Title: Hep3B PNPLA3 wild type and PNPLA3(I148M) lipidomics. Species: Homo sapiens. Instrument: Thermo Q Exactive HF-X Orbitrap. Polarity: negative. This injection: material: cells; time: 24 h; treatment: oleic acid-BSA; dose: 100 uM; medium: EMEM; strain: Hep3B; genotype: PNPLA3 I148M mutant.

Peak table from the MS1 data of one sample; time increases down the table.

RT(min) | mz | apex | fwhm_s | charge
20.59 | 569.5142 | 5.1e4 | 22 | -
20.59 | 668.6267 | 4.5e4 | 20 | -
20.59 | 610.5616 | 4.3e4 | 19 | -
20.59 | 714.6234 | 3.8e4 | 12 | -
20.61 | 248.9480 | 2.6e5 | 22 | -
20.61 | 249.0292 | 1.8e5 | 11 | -
20.61 | 541.4828 | 8.8e4 | 9 | -
20.61 | 639.5932 | 8.5e4 | 22 | -
20.61 | 584.5328 | 8.1e4 | 11 | -
20.61 | 436.9491 | 6.2e4 | 20 | -
20.61 | 930.8483 | 3.8e4 | 5 | -
20.61 | 727.6486 | 3.8e4 | 23 | -
20.61 | 486.4229 | 3.7e4 | 23 | -
20.63 | 402.9843 | 1.3e5 | 20 | -
20.63 | 958.8793 | 6.3e4 | 5 | 1
20.63 | 636.6381 | 6.1e4 | 24 | -
20.63 | 691.6971 | 5.7e4 | 24 | -
20.63 | 429.1505 | 5.6e4 | 24 | -
20.63 | 471.4040 | 5.0e4 | 22 | -
20.63 | 333.9379 | 4.9e4 | 17 | -
20.63 | 797.6025 | 4.3e4 | 20 | -
20.63 | 664.6695 | 3.9e4 | 10 | -
20.65 | 1031.8274 | 5.9e4 | 6 | 1
20.68 | 1814.5616 | 5.2e4 | 5 | 1
20.70 | 919.7532 | 8.0e4 | 7 | 1
20.70 | 217.0001 | 5.1e4 | 9 | -
20.72 | 927.7671 | 4.4e4 | 4 | -
20.72 | 257.0518 | 4.3e4 | 14 | -
20.75 | 215.0045 | 6.9e4 | 10 | -
20.76 | 877.7502 | 3.2e5 | 4 | 1
20.76 | 225.0072 | 1.2e5 | 11 | -
20.76 | 242.1760 | 7.2e4 | 14 | -
20.76 | 299.0262 | 4.7e4 | 20 | -
20.78 | 248.8839 | 6.1e4 | 6 | -
20.81 | 357.0111 | 5.7e4 | 22 | -
20.81 | 429.1504 | 5.0e4 | 13 | -
20.81 | 371.0446 | 4.3e4 | 17 | -
20.81 | 223.0281 | 4.0e4 | 35 | -
20.81 | 248.7137 | 4.0e4 | 14 | -
20.82 | 310.9309 | 3.5e5 | 22 | -
20.82 | 407.1687 | 5.7e4 | 21 | -
20.82 | 266.9322 | 5.6e4 | 23 | -
20.84 | 250.1086 | 1.3e5 | 10 | -
20.84 | 247.8196 | 1.2e5 | 11 | -
20.84 | 430.9285 | 5.4e4 | 19 | -
20.85 | 332.9219 | 1.5e5 | 21 | -
20.85 | 569.5145 | 5.8e4 | 20 | -
20.85 | 830.5918 | 5.1e4 | 13 | -
20.85 | 714.6234 | 4.3e4 | 10 | -
20.85 | 368.8894 | 4.1e4 | 18 | -
20.85 | 272.0192 | 3.9e4 | 21 | -
20.85 | 520.8866 | 3.7e4 | 9 | -
20.87 | 400.9091 | 1.6e5 | 19 | -
20.87 | 248.9360 | 8.4e4 | 18 | -
20.87 | 430.0690 | 8.2e4 | 19 | -
20.87 | 541.4831 | 7.1e4 | 20 | -
20.87 | 982.8161 | 4.1e4 | 10 | -
20.87 | 1007.8944 | 3.6e4 | 21 | -
20.88 | 248.9480 | 2.3e5 | 12 | -
20.88 | 584.5330 | 1.1e5 | 20 | -
20.88 | 248.9405 | 1.1e5 | 21 | -
20.88 | 241.9960 | 4.7e4 | 9 | -
20.88 | 805.5797 | 3.8e4 | 9 | -
20.88 | 394.8920 | 3.7e4 | 11 | -
20.89 | 1007.8285 | 2.2e5 | 4 | 1
20.89 | 359.0707 | 8.6e4 | 23 | -
20.91 | 249.0284 | 1.8e5 | 13 | -
20.91 | 435.8937 | 6.7e4 | 19 | -
20.91 | 981.8116 | 6.7e4 | 11 | -
20.91 | 943.7961 | 4.8e4 | 4 | -
20.92 | 378.9183 | 2.8e5 | 21 | -
20.92 | 371.9008 | 5.0e4 | 21 | -
20.92 | 944.8000 | 4.7e4 | 4 | -
20.94 | 248.9449 | 3.2e5 | 20 | -
20.94 | 249.0358 | 2.0e5 | 14 | -
20.94 | 248.9749 | 1.9e5 | 12 | -
20.94 | 248.9694 | 1.4e5 | 16 | -
20.94 | 485.4197 | 8.0e4 | 21 | -
20.94 | 248.9925 | 7.6e4 | 18 | -
20.94 | 387.1021 | 6.2e4 | 16 | -
20.96 | 204.9699 | 1.8e5 | 17 | -
20.96 | 446.9057 | 1.7e5 | 19 | -
20.96 | 611.5620 | 1.6e5 | 20 | -
20.96 | 238.9316 | 1.4e5 | 21 | -
20.96 | 348.9540 | 8.8e4 | 20 | -
20.96 | 917.7802 | 7.2e4 | 5 | -
20.96 | 453.9259 | 5.4e4 | 18 | -
20.97 | 402.9844 | 1.5e5 | 19 | -
20.97 | 649.6503 | 1.2e5 | 48 | -
20.97 | 635.6345 | 9.9e4 | 27 | 1
20.97 | 713.6204 | 7.5e4 | 20 | -
20.97 | 240.9284 | 5.4e4 | 18 | -
20.97 | 396.9677 | 4.7e4 | 12 | -
20.97 | 300.9019 | 4.3e4 | 17 | -
20.97 | 392.9561 | 3.9e4 | 15 | -
20.97 | 280.9664 | 3.8e4 | 15 | -
20.98 | 334.9972 | 1.8e5 | 20 | -
20.98 | 214.3940 | 7.3e4 | 15 | -
20.98 | 367.9605 | 5.7e4 | 16 | -
20.98 | 711.6873 | 3.9e4 | 42 | -
20.98 | 324.9683 | 3.7e4 | 12 | -
21.00 | 286.0267 | 2.1e5 | 20 | -
21.00 | 306.9190 | 1.6e5 | 19 | -
21.00 | 333.9379 | 7.6e4 | 10 | -
21.00 | 1033.8430 | 7.0e4 | 4 | -
21.00 | 612.5639 | 6.8e4 | 20 | -
21.00 | 308.9159 | 6.2e4 | 17 | -
21.00 | 471.4041 | 5.6e4 | 21 | -
21.00 | 265.9505 | 5.2e4 | 19 | -
21.00 | 572.9242 | 4.9e4 | 9 | -
21.00 | 696.6578 | 3.9e4 | 20 | -
21.01 | 274.9764 | 1.7e5 | 17 | -
21.01 | 528.4697 | 1.6e5 | 21 | -
21.01 | 556.5013 | 1.3e5 | 20 | -
21.01 | 468.8964 | 1.1e5 | 18 | -
21.01 | 248.9272 | 6.1e4 | 20 | -
21.01 | 582.8805 | 5.4e4 | 9 | -
21.01 | 469.9131 | 4.4e4 | 9 | -
21.01 | 300.0962 | 3.9e4 | 20 | -
21.01 | 462.8799 | 3.6e4 | 17 | -
21.03 | 504.9362 | 3.3e5 | 8 | 1
21.03 | 499.4354 | 2.6e5 | 21 | -
21.03 | 536.8839 | 1.6e5 | 17 | -
21.03 | 470.9719 | 1.5e5 | 17 | -
21.03 | 436.9491 | 8.9e4 | 18 | -
21.03 | 513.4514 | 8.4e4 | 21 | -
21.03 | 606.9476 | 5.2e4 | 9 | -
21.03 | 273.9804 | 5.0e4 | 11 | -
21.03 | 280.8984 | 4.8e4 | 10 | -
21.03 | 376.9036 | 4.5e4 | 11 | -
21.03 | 352.9879 | 4.4e4 | 9 | -
21.03 | 723.6862 | 4.1e4 | 9 | -
21.03 | 486.4226 | 3.7e4 | 20 | -
21.05 | 813.5976 | 1.8e5 | 8 | 1
21.05 | 656.8849 | 1.7e5 | 7 | -
21.05 | 735.5817 | 1.5e5 | 8 | 1
21.05 | 248.8917 | 1.2e5 | 6 | -
21.05 | 538.9596 | 1.0e5 | 10 | -
21.05 | 762.6017 | 7.1e4 | 9 | 1
21.05 | 793.6293 | 6.6e4 | 8 | 1
21.05 | 958.8805 | 6.6e4 | 5 | -
21.05 | 715.6126 | 5.8e4 | 7 | 1
21.05 | 578.8691 | 5.3e4 | 6 | -
21.05 | 674.9341 | 4.9e4 | 7 | -
21.05 | 859.5871 | 4.6e4 | 6 | -
21.05 | 410.9515 | 4.6e4 | 10 | -
21.05 | 556.8806 | 4.6e4 | 7 | -
21.05 | 610.5612 | 4.2e4 | 16 | -
21.05 | 724.8730 | 3.9e4 | 5 | -
21.05 | 364.8790 | 3.7e4 | 6 | -
21.06 | 588.8977 | 1.7e5 | 7 | -
21.06 | 374.9065 | 1.4e5 | 13 | -
21.06 | 514.8930 | 1.2e5 | 12 | -
21.06 | 442.8938 | 1.1e5 | 9 | -
21.06 | 797.6024 | 8.8e4 | 8 | 1
21.06 | 510.8810 | 6.7e4 | 9 | -
21.06 | 296.8926 | 6.6e4 | 17 | -
21.06 | 719.5857 | 5.7e4 | 7 | -
21.06 | 297.0588 | 5.5e4 | 19 | -
21.06 | 604.8715 | 4.9e4 | 8 | -
21.06 | 444.8911 | 3.8e4 | 13 | -
21.06 | 546.9267 | 3.7e4 | 5 | -
21.06 | 640.9116 | 3.6e4 | 6 | -
21.07 | 667.6234 | 8.6e4 | 20 | 1
21.07 | 710.6494 | 8.3e4 | 20 | -
21.07 | 695.6549 | 6.6e4 | 19 | -
21.07 | 464.9546 | 5.3e4 | 17 | -
21.07 | 640.5949 | 4.8e4 | 20 | -
21.07 | 401.9253 | 4.5e4 | 7 | -
21.07 | 597.5460 | 4.2e4 | 22 | -
21.10 | 356.1439 | 4.6e4 | 21 | -
21.12 | 299.0263 | 3.7e4 | 9 | -
21.13 | 981.8129 | 7.1e4 | 5 | 1
21.13 | 947.7844 | 6.6e4 | 4 | 1
21.13 | 257.0518 | 4.6e4 | 8 | -
21.15 | 225.0072 | 1.0e5 | 10 | -
21.15 | 215.0046 | 6.2e4 | 10 | -
21.15 | 217.0001 | 3.6e4 | 7 | -
21.16 | 251.0921 | 3.8e4 | 15 | -
21.19 | 983.8276 | 7.2e4 | 8 | 1
21.22 | 905.7815 | 3.4e5 | 5 | 1
21.22 | 429.1503 | 6.1e4 | 14 | -
21.25 | 879.7640 | 4.6e4 | 4 | -
21.27 | 248.9843 | 6.3e4 | 12 | -
21.28 | 400.9092 | 1.6e5 | 30 | -
21.28 | 332.9218 | 1.3e5 | 12 | -
21.28 | 506.9814 | 5.1e4 | 10 | -
21.28 | 322.8930 | 4.0e4 | 7 | -
21.28 | 368.8894 | 4.0e4 | 11 | -
21.28 | 472.9166 | 3.7e4 | 10 | -
21.30 | 446.9057 | 1.6e5 | 30 | -
21.30 | 470.9719 | 1.4e5 | 19 | -
21.30 | 247.8197 | 8.0e4 | 13 | -
21.30 | 250.1084 | 7.8e4 | 13 | -
21.30 | 333.9379 | 7.7e4 | 19 | -
21.30 | 218.8775 | 6.9e4 | 15 | -
21.30 | 230.9313 | 6.6e4 | 30 | -
21.30 | 324.9683 | 4.1e4 | 11 | -
21.30 | 265.9506 | 4.1e4 | 29 | -
21.31 | 374.9066 | 1.5e5 | 17 | -
